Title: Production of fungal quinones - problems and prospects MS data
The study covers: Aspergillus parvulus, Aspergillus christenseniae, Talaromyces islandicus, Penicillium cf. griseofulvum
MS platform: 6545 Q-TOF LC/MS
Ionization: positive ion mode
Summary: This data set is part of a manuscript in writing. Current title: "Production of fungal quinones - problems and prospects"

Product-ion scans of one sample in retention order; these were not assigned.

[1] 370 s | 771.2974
389.1475; 307 / 405.1228; 999 / 406.1226; 36 / 569.7185; 55 / 771.2928; 309

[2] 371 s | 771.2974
387.1330; 46 / 389.1474; 509 / 405.1252; 999

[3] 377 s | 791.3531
389.1480; 999 / 390.1475; 38 / 425.1938; 443 / 791.3525; 222

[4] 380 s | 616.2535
98.0601; 63 / 136.0614; 59 / 168.0799; 150 / 182.0807; 624 / 208.1121; 120 / 277.1197; 150 / 278.1276; 127 / 303.1357; 325 / 331.1446; 55 / 343.1671; 514 / 349.1549; 277 / 466.1983; 866 / 467.1889; 88 / 484.2092; 999

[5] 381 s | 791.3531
389.1475; 999 / 390.1491; 37 / 407.1575; 168 / 425.1941; 113

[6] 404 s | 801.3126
165.0154; 77 / 293.1261; 818 / 294.1292; 32 / 389.1473; 999 / 390.1505; 43 / 403.1263; 587 / 435.1517; 624

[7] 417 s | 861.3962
389.1470; 999 / 390.1501; 37 / 495.2344; 378 / 861.3919; 420

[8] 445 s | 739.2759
373.1151; 108 / 374.1234; 53 / 375.1318; 33 / 387.1318; 225 / 388.1389; 84 / 389.1468; 84 / 739.2739; 999

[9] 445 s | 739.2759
373.1160; 533 / 374.1239; 592 / 375.1311; 273 / 387.1321; 999 / 388.1398; 909 / 389.1471; 421 / 739.2728; 207

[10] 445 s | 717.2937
351.1348; 49 / 352.1414; 269 / 365.1499; 87 / 366.1575; 927 / 367.1643; 72 / 717.2917; 999

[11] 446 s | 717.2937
160.0759; 52 / 182.0807; 227 / 226.1227; 51 / 352.1419; 395 / 366.1571; 999 / 367.1621; 59

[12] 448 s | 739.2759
373.1168; 91 / 374.1231; 48 / 375.1314; 39 / 387.1323; 218 / 388.1399; 103 / 389.1482; 79 / 390.1528; 9 / 739.2748; 999

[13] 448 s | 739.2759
373.1169; 462 / 374.1237; 609 / 375.1316; 229 / 387.1322; 990 / 388.1400; 999 / 389.1476; 419 / 739.2735; 162

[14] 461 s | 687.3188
182.0807; 252 / 196.0966; 571 / 196.1115; 999 / 337.1544; 189 / 351.1693; 415

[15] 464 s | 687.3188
140.0700; 60 / 182.0807; 273 / 196.0966; 582 / 196.1115; 999 / 337.1555; 191 / 351.1703; 460 / 388.1404; 35

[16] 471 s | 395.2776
146.0596; 80 / 182.0804; 126 / 183.0843; 33 / 252.1012; 67 / 311.1393; 49 / 335.1393; 156 / 353.1494; 999 / 354.1551; 41 / 395.2765; 977

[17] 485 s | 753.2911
387.1322; 999 / 388.1401; 722 / 389.1473; 360 / 753.2891; 154

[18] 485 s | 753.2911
204.0635; 133 / 205.0708; 50 / 387.1323; 342 / 388.1403; 999 / 389.1469; 174

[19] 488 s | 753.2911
190.0469; 38 / 204.0636; 136 / 205.0709; 44 / 387.1324; 379 / 388.1404; 999 / 389.1471; 180

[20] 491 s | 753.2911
387.1326; 999 / 388.1401; 729 / 389.1475; 352 / 753.2903; 165

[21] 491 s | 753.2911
190.0467; 42 / 204.0636; 105 / 205.0705; 41 / 387.1323; 365 / 388.1402; 999 / 389.1473; 169

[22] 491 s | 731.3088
365.1501; 139 / 366.1577; 552 / 367.1639; 64 / 731.3084; 999

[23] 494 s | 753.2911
387.1322; 999 / 388.1399; 780 / 389.1475; 370 / 753.2894; 151

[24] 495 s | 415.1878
70.0643; 67 / 98.0594; 97 / 125.0233; 99 / 136.0751; 42 / 140.0702; 182 / 157.0874; 45 / 169.0530; 68 / 182.0806; 220 / 184.0760; 999 / 184.1092; 44 / 196.0751; 40 / 201.0786; 47 / 210.0918; 34 / 226.1217; 107

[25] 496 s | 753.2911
387.1322; 999 / 388.1397; 729 / 389.1469; 383 / 753.2891; 413

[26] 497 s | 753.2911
387.1320; 999 / 388.1394; 750 / 389.1471; 405 / 753.2888; 588

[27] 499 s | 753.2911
387.1317; 999 / 388.1392; 794 / 389.1476; 387 / 753.2886; 525

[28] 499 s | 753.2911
190.0471; 41 / 204.0637; 174 / 205.0720; 46 / 387.1317; 336 / 388.1399; 999 / 389.1467; 158 / 753.2880; 273

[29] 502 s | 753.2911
387.1321; 999 / 388.1396; 704 / 389.1472; 330 / 753.2892; 619

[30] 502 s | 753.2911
190.0474; 63 / 204.0627; 98 / 205.0710; 47 / 387.1324; 337 / 388.1401; 999 / 389.1485; 185 / 753.2893; 306
